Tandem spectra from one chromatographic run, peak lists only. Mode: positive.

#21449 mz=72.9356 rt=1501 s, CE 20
strong (>30%): 40.6792 47.1750 58.3595 64.2248 68.4486

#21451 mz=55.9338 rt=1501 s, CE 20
strong (>30%): 55.9327

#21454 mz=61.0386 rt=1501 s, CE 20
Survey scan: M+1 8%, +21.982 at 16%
strong (>30%): 51.4114

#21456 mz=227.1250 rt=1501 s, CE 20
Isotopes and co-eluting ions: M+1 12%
strong (>30%): 45.0327 45.0385 111.8473 137.9486 157.7994 163.0347 202.8255

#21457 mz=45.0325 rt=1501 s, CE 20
strong (>30%): 44.0138

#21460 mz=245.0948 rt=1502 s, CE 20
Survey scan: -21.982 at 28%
strong (>30%): 57.0708 196.9263 132.9027
medium (5-30%): 45.9257 153.0498 160.2094 170.8855 233.0260

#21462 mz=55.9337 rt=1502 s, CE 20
strong (>30%): 55.9338
medium (5-30%): 47.6338

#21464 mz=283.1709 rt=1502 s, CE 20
strong (>30%): 45.0333 41.0383 242.2467 43.0535
medium (5-30%): 87.0437 98.9809 135.9421 55.0532 61.0383 56.8256 61.8588 65.0461 69.8944 77.6126 85.5356 94.0476 117.8840 125.5967 128.7730 146.2667 148.4800 220.1567

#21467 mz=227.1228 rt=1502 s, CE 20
strong (>30%): 45.0335 54.0421 53.0370
medium (5-30%): 102.0454 115.9128 182.1541

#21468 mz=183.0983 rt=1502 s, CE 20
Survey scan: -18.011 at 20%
strong (>30%): 127.0509 54.6060 54.6548 56.1558 77.5350 101.4493 121.1106 132.8391 160.5000

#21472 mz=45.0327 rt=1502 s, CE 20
strong (>30%): 43.0049 45.0323
medium (5-30%): 40.4700

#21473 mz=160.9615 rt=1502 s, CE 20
strong (>30%): 51.5287 51.9606 58.0309 76.7716 125.3714 134.4671 135.2886

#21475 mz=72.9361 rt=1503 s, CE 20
strong (>30%): 55.9334 65.0006
medium (5-30%): 40.6612 46.6948 68.8967

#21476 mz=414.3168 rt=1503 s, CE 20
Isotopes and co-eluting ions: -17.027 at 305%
strong (>30%): 53.0377 71.0898 58.0739 108.0507 57.0701 277.9145 354.0805 121.0640 165.9088 185.8976 165.0902
medium (5-30%): 95.9749 116.0313 123.0731 130.9510 201.9892 204.7821 215.2359 284.3264 300.1478 346.7231 369.7573

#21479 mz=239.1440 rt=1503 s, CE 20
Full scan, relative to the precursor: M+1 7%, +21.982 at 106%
strong (>30%): 45.0327
medium (5-30%): 71.9272 83.0208
weak (<5%): 114.0387 162.1249 194.1109 208.1607 228.0622

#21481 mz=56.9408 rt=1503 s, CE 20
strong (>30%): 47.7728 48.9884 54.9783

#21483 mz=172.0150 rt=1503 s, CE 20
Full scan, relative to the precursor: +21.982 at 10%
strong (>30%): 42.0327
medium (5-30%): 41.3830 68.1836 69.6974 92.5326 93.8587 123.1463 124.6965 138.2867

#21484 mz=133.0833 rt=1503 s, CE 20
strong (>30%): 55.9367
medium (5-30%): 43.8254 51.7433 58.6167 84.7828 105.4553

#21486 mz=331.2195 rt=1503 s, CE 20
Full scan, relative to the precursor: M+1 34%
strong (>30%): 71.0822 55.9339 236.9415 244.9677 331.2189 289.0284 271.2194 130.9782 57.0700 237.2174 174.0271 208.7934
medium (5-30%): 241.9463 313.2700 63.0487 90.8979 192.8385 253.9160 254.9590

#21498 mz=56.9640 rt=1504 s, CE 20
strong (>30%): 43.0299 43.7276

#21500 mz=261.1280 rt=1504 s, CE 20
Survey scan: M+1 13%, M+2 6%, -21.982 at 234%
strong (>30%): 175.9957 261.1247 109.1002
medium (5-30%): 230.9555 62.9190 109.9109 141.9948 204.7821 235.7402 239.9286

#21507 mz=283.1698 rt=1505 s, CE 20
strong (>30%): 45.0340 57.0678 43.0535 133.0837 142.1239 247.2390 163.1466 57.0736 129.8612
medium (5-30%): 58.0725 228.2192 72.9347 42.7993 54.1031 84.9218 90.1801 93.0777 114.5613 119.4386 142.9403 159.2083 176.0523

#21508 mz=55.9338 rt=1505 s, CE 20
strong (>30%): 55.9340
medium (5-30%): 43.4184

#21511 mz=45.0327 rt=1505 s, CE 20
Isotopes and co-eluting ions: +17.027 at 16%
strong (>30%): 41.7549

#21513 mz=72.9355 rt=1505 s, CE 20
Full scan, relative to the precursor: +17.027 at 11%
strong (>30%): 55.9337 72.9370
medium (5-30%): 40.8046 55.9804 58.1076

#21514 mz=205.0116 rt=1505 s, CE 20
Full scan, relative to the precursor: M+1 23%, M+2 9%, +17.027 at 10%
strong (>30%): 177.0961
medium (5-30%): 91.1019 93.0716 189.0595

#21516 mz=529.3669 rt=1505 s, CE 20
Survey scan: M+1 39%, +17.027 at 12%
strong (>30%): 45.0323 424.7041 135.0789 316.1739
medium (5-30%): 110.9978 219.1132 245.1226 276.7684 321.8980 331.7174 345.6761 427.3541 438.5055 508.6641

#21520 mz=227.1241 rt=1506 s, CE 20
strong (>30%): 71.9285
medium (5-30%): 45.5134 71.2464 92.3497 102.9971 107.3196 119.1399 137.2204 193.6228 213.4365

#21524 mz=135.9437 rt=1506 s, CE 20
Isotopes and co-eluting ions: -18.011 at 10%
strong (>30%): 43.9827
medium (5-30%): 44.5861 46.8732 47.7750 51.6450 60.1281 65.3888 73.8920 75.7299 84.8494 93.9958

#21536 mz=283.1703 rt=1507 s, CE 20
strong (>30%): 45.0328 55.0540 43.0527 69.0690 73.0273 58.0643
medium (5-30%): 176.9254 220.9970 42.6298 47.6534 48.5516 74.7701 105.1537 127.4069 135.2447 136.0355 143.7985 158.8753 196.5888 213.4365 216.4412 246.8135

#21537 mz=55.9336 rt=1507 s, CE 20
strong (>30%): 46.3153 53.3497 53.7615

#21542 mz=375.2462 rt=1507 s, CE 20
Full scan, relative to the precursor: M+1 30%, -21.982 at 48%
strong (>30%): 375.2456
medium (5-30%): 225.9541 345.9070 184.0273
weak (<5%): 169.8188 292.8246 301.2816 347.0919

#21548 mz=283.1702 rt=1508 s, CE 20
strong (>30%): 45.0332 57.0675
medium (5-30%): 43.0164 41.0387 149.1315 150.0757
weak (<5%): 71.7994 85.2829 96.7556 143.5536 177.5361 260.6927 275.0767

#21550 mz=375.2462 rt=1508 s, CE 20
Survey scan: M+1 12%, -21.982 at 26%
strong (>30%): 375.2469
medium (5-30%): 46.0645 158.9942 157.8979
weak (<5%): 50.0702 342.2191

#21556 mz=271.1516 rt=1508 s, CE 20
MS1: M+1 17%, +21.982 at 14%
strong (>30%): 169.9371 161.1302 150.9356 132.9020
medium (5-30%): 122.9929 169.1150

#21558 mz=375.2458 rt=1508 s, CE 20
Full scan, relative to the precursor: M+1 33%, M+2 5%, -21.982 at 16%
strong (>30%): 375.2463
medium (5-30%): 244.8545 163.8945 185.0907 177.0046 283.2591 200.8606 249.1128 347.8536
weak (<5%): 198.8156 47.9816 95.8672 250.0638 298.7172 325.9431

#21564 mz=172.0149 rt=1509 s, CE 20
strong (>30%): 40.6873 53.8283 62.5480 105.5392 120.7960 138.1370 142.3134 155.0474 158.7287 164.1122

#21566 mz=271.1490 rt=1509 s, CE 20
strong (>30%): 45.0333 120.9512 243.9676
medium (5-30%): 178.9041 195.1809 208.9778 227.9863

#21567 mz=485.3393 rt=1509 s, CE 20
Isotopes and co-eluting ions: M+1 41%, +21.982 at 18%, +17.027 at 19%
strong (>30%): 45.0327 359.1990 305.2281
medium (5-30%): 367.8986 202.0969 360.2015 125.0196 46.0611 175.9189 179.0303 225.8082 232.2636 238.2954 327.7390 334.9083 368.9839 425.1734

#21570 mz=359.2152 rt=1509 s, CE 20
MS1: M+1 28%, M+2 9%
strong (>30%): 359.2169 61.0384
medium (5-30%): 76.0805 119.9132 123.0591 160.7988 185.9989 227.8534 242.7880 245.9575 278.9115 286.1048

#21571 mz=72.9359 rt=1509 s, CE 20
strong (>30%): 55.9324 49.8702

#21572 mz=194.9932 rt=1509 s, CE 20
strong (>30%): 118.9191
medium (5-30%): 41.5814 45.7438 54.5526 84.5254 84.8017 99.5961 109.7940 112.6966 123.2405 127.2757 156.6799 171.3420

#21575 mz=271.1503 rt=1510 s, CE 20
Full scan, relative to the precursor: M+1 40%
strong (>30%): 254.2430 168.9437 174.9825 209.9361 186.9562 191.9489 123.0802 168.9224

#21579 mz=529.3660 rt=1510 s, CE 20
strong (>30%): 291.2260 133.0823 403.2284 468.1708 177.1072 289.8309
medium (5-30%): 84.8784 106.1116 202.8972 209.2369 211.9695 224.1297 286.9908 315.8582 499.6650

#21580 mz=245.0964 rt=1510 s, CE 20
strong (>30%): 43.0538 114.9955 245.0954 67.9371
medium (5-30%): 62.9876 66.9691 128.9872

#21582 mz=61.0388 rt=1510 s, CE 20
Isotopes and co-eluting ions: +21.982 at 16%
strong (>30%): 43.9819

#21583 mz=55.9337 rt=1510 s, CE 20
strong (>30%): 55.9334
medium (5-30%): 40.1616 46.4866 51.9176

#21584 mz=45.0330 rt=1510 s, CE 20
strong (>30%): 41.5186 45.0322

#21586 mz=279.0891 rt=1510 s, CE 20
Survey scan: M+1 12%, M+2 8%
strong (>30%): 135.9450 160.9633 87.0424 173.9833 55.9344 133.0855 51.0224 132.0976 191.9909 151.1095 158.9703 204.9894
medium (5-30%): 144.9541 252.0566 100.9699 176.9795 56.9421 148.9894 218.0191 162.9682 224.0002 151.9047

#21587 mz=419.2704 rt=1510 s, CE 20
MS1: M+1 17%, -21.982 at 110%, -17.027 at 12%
strong (>30%): 419.2708
medium (5-30%): 240.8796 360.2145
weak (<5%): 98.9822 207.1415 221.7454 273.1614 289.3387 341.0861 348.9920 375.1930

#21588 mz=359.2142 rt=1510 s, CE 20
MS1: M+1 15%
strong (>30%): 61.0385
medium (5-30%): 85.8979 96.9753 155.9254 160.0761 270.0996 285.2627 308.2343 311.9597

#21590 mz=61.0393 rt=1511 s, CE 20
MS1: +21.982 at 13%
strong (>30%): 43.9828

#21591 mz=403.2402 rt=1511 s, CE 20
strong (>30%): 311.1602 281.8638 403.2413 55.9333
medium (5-30%): 94.0080 154.8948 154.9221 202.8434 255.0468 310.1357 389.7312

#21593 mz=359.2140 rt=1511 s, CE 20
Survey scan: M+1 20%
strong (>30%): 359.2124 55.0179
medium (5-30%): 132.9025 161.9177 167.9193 190.2066 271.9419 287.2464 326.8063

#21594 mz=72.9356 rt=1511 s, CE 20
strong (>30%): 72.9367
medium (5-30%): 56.9726 70.2733 71.0475

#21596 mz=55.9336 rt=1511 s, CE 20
strong (>30%): 50.6569 52.7635

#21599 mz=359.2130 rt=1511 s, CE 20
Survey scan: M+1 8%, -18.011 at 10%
strong (>30%): 165.8974 265.0554
medium (5-30%): 194.2510 83.0809 93.9562 98.0462 172.0669 189.8404 206.0661 221.0765 270.9424 272.9381 276.9149 311.1385 336.9882 341.0106

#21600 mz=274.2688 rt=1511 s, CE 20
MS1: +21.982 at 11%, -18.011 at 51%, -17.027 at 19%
strong (>30%): 274.2680 114.9807
medium (5-30%): 55.9356 130.9752 76.0818 137.8637 184.0299 190.9877 213.8776 240.2550 271.1700

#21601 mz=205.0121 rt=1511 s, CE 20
strong (>30%): 55.0085 99.9324 55.0586 69.0322
medium (5-30%): 62.0567 77.8759

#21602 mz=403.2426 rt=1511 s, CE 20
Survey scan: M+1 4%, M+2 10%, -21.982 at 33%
strong (>30%): 403.2381 173.9127
medium (5-30%): 130.0497 154.0041 162.1629 229.8363 391.1941 400.3460

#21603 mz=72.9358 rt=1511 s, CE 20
strong (>30%): 55.9347
medium (5-30%): 59.3797 59.5833

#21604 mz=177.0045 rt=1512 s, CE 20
strong (>30%): 56.9644 78.9933
medium (5-30%): 58.9638 106.0307 119.0576

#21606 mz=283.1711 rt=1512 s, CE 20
strong (>30%): 45.0327 43.0537
medium (5-30%): 57.0692 121.0993 153.1254 41.0380 44.0121 67.0538 124.9243 116.1044

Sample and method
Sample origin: Homo sapiens
Acquired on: Bruker TIMS tof MS
Preparation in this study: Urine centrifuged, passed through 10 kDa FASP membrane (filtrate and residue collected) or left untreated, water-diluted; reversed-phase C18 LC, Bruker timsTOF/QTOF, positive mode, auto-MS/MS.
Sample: extract: FASP filtrate; material: urine; factor: Metabolite peak Area; chromatography: Reversed phase; Bruker Intensity Solo 1.8 C18-2 (2.1 × 100 mm 1.8 μm 90 Å); sample source: Urine
Dataset: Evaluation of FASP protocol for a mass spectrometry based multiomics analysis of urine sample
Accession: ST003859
